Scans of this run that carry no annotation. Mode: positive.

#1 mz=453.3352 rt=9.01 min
mz: [98.9832,187.0387,188.0424,189.0327,267.1734,435.3579,436.2792,438.3215,450.2050,453.3335]
int: [55,40,4,3,12,4,3,3,3,100]

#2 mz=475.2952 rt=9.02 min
mz: [98.9843,116.9958,165.0899,251.0441,267.1746,307.1121,363.1701,419.2386,435.3593,436.3586]
int: [100,8,5,4,13,3,4,3,21,2]

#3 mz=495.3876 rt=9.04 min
mz: [98.9837,116.9945,187.0362,267.1717,435.3598,436.3608,437.3660,453.3412,454.3339,457.3403]
int: [100,3,4,25,19,7,2,7,4,5]

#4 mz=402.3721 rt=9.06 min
mz: [133.0653,150.0891,151.0941,190.0287,297.3009,306.9232,355.1969,400.2327,400.3355,402.3711]
int: [6,32,6,7,7,4,5,4,7,100]

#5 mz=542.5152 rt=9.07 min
mz: [87.0425,116.0738,165.0966,252.2733,270.2823,506.5030,524.5026,525.5098,540.5238,542.5192]
int: [6,7,7,8,29,10,72,19,7,100]

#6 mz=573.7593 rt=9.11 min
mz: [81.0314,117.0919,143.1194,175.1369,186.1230,204.1542,233.1724,271.1984,331.2281,572.0338]
int: [27,100,11,20,13,19,23,11,12,13]

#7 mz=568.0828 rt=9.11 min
mz: [281.2952,282.2805,283.2849,299.3081,309.3254,310.3106,311.3143,327.3385,565.5698,566.5661]
int: [11,100,19,13,22,81,20,14,65,37]

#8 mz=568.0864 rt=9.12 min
mz: [281.2946,282.2806,283.2825,299.3071,309.3336,310.3123,311.3142,327.3400,565.5659,566.5629]
int: [18,86,28,23,13,100,21,21,77,38]

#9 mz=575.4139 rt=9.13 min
mz: [117.0898,175.0955,175.1326,176.1377,186.1282,215.1442,233.1762,277.2239,295.2284,572.5240]
int: [100,24,93,30,56,27,32,34,24,21]

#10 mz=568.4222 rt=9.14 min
mz: [117.0912,175.1325,233.1771,282.2793,283.2822,310.3127,311.3135,327.3334,565.5670,566.5684]
int: [21,14,12,79,13,85,29,12,100,47]

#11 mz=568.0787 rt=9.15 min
mz: [175.1303,282.2811,283.2816,299.3063,309.3295,310.3110,311.3128,327.3410,565.5673,566.5694]
int: [20,100,25,16,20,75,31,17,85,39]

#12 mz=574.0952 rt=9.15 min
mz: [115.0769,117.0900,146.1105,175.1313,186.1242,215.1430,233.1802,234.1834,291.2180,351.7708]
int: [12,100,11,45,23,14,16,17,22,9]

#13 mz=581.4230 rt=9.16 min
mz: [117.0908,146.1164,150.1256,175.1354,215.1454,233.1766,368.3649,578.4885,579.2545,579.5464]
int: [100,36,40,36,96,49,46,35,61,38]

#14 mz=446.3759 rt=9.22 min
mz: [165.0930,175.0734,176.0834,189.0912,203.1079,204.1165,217.1209,428.3636,429.3694,446.3746]
int: [22,13,30,25,42,26,25,100,31,49]

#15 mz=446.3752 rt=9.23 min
mz: [151.0771,164.0849,165.0924,175.0754,176.0838,203.1075,217.1209,428.3664,429.3681,446.3741]
int: [9,9,21,9,17,29,23,100,32,50]

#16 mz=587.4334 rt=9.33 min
mz: [98.9855,99.0838,117.0907,146.1117,165.0931,175.1347,204.1557,233.1747,334.2461,584.4438]
int: [13,12,100,12,11,66,19,27,10,11]

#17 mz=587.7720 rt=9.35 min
mz: [117.0904,175.1355,233.1777,287.9572,291.2202,348.2572,352.2460,393.9718,558.0223,586.0397]
int: [100,88,46,16,21,15,16,16,31,30]

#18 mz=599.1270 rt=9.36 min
mz: [87.0421,117.0896,157.1190,175.1321,186.1250,233.1781,244.1641,302.2106,389.2522,447.3089]
int: [18,100,16,22,49,23,34,17,16,14]

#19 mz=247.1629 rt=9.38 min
mz: [124.0865,148.0844,166.1139,189.1119]
int: [100,7,12,7]

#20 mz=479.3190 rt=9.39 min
mz: [80.9739,98.9840,116.9950,267.1716,268.1758,311.1473,414.4128,435.3575,436.3568,479.3212]
int: [3,100,6,11,7,2,2,16,5,23]

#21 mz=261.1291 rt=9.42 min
mz: [98.9817,179.0824,201.0895,229.1448,231.0296,261.1294]
int: [7,6,7,7,8,100]

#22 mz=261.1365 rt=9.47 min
mz: [136.0762,231.0353,245.2764,256.8900]
int: [94,100,61,61]

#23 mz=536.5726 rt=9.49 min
mz: [100.0746,101.0737,102.1270,198.9125,256.2100,267.2877,282.2792,284.2915,299.3106,536.5743]
int: [7,18,12,11,7,7,31,14,7,100]

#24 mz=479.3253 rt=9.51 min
mz: [98.9839,100.9890,116.9931,267.1755,268.1747,311.1350,414.4195,435.3629,436.3635,479.3266]
int: [100,4,4,14,7,3,3,15,3,26]

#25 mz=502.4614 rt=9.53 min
mz: [141.1309,165.0902,250.1794,436.3582,445.3240,458.3343,459.3578,499.3728,499.4213,502.4664]
int: [20,18,19,18,27,25,19,20,34,100]

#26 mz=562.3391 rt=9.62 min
mz: [89.0617,125.0842,165.0924,282.2764,310.3083,515.3184,559.3801,559.8732,560.3741,562.3328]
int: [20,17,31,16,30,16,100,16,33,83]

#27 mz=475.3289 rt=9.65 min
mz: [98.9842,99.1160,116.9951,267.1696,313.2760,435.3579,472.3364,473.2706,473.3041,475.3226]
int: [100,7,8,13,12,10,9,10,19,12]

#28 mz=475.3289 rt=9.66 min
mz: [98.9843,116.9945,124.9425,267.1749,314.2751,435.3604,472.3293,473.2770,473.3382,475.3278]
int: [100,11,6,32,10,30,9,16,14,17]

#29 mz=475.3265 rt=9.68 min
mz: [85.1006,95.0869,98.9844,116.9979,127.0394,239.2393,267.1706,435.3509,472.3241,473.2849]
int: [8,9,100,7,8,9,15,11,17,25]

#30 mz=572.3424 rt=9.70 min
mz: [266.2851,284.2948,285.2959,534.5222,535.5297,552.5375,553.5401,569.3154,570.4542,570.5475]
int: [41,46,10,19,11,64,29,10,11,100]

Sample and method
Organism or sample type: Homo sapiens
Acquired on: maXis impact HD
Method: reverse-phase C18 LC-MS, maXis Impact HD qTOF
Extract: 90% ethanol-water
Material: stool (fecal swab)
Title: American Gut Phase 1 - Metabolomics
Keywords: human, stool, fecal, metabolome
MassIVE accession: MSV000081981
